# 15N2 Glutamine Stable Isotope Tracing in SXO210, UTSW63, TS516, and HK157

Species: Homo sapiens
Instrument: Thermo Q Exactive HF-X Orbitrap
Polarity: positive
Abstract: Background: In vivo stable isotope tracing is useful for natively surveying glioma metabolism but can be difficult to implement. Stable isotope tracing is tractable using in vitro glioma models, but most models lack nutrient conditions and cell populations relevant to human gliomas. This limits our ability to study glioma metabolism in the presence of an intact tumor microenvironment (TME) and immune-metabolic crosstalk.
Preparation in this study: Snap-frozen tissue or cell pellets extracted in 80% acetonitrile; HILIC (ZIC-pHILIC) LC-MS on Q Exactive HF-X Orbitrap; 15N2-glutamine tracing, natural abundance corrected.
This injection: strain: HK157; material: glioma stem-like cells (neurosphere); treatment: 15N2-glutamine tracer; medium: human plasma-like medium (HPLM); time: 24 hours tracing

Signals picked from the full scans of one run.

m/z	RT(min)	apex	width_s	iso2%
376.258	1.10	3.6e6	7	-
837.530	1.12	5.2e6	14	11
158.153	1.12	1.7e6	8	-
701.557	1.12	4.1e5	17	-
679.435	1.13	1.5e6	15	-
295.210	1.15	6.4e5	15	-
358.367	1.15	3.4e5	13	-
86.096	1.17	1.3e6	5	-
114.066	1.17	6.2e5	5	-
675.541	1.17	5.2e5	17	-
426.356	1.19	9.6e5	29	-
251.184	1.19	8.2e5	14	-
213.159	1.25	7.4e5	14	-
237.169	1.27	5.3e6	10	-
171.148	1.27	6.7e5	54	-
172.132	1.27	5.1e5	9	-
428.372	1.27	4.0e5	22	-
130.159	1.29	1.7e6	58	-
88.075	1.29	1.4e6	20	-
291.271	1.29	9.1e5	24	-
259.151	1.29	7.5e5	11	-
400.340	1.29	5.9e5	29	-
109.101	1.29	4.3e5	11	-
398.325	1.29	3.9e5	31	-
122.096	1.31	7.5e5	10	-
193.143	1.31	6.3e5	9	-
83.060	1.33	1.7e6	20	-
263.080	1.33	3.7e5	20	-
290.268	1.34	7.9e6	23	-
432.278	1.34	3.6e5	17	-
360.361	1.36	1.4e7	30	3
388.252	1.36	6.1e5	17	-
344.227	1.38	7.7e5	14	-
368.424	1.42	3.6e5	30	-
179.127	1.44	5.7e5	10	-
84.081	1.44	5.1e5	8	-
196.154	1.44	5.0e5	9	-
98.984	1.46	5.5e5	8	-
201.109	1.46	4.4e5	10	-
141.113	1.48	1.6e6	23	-
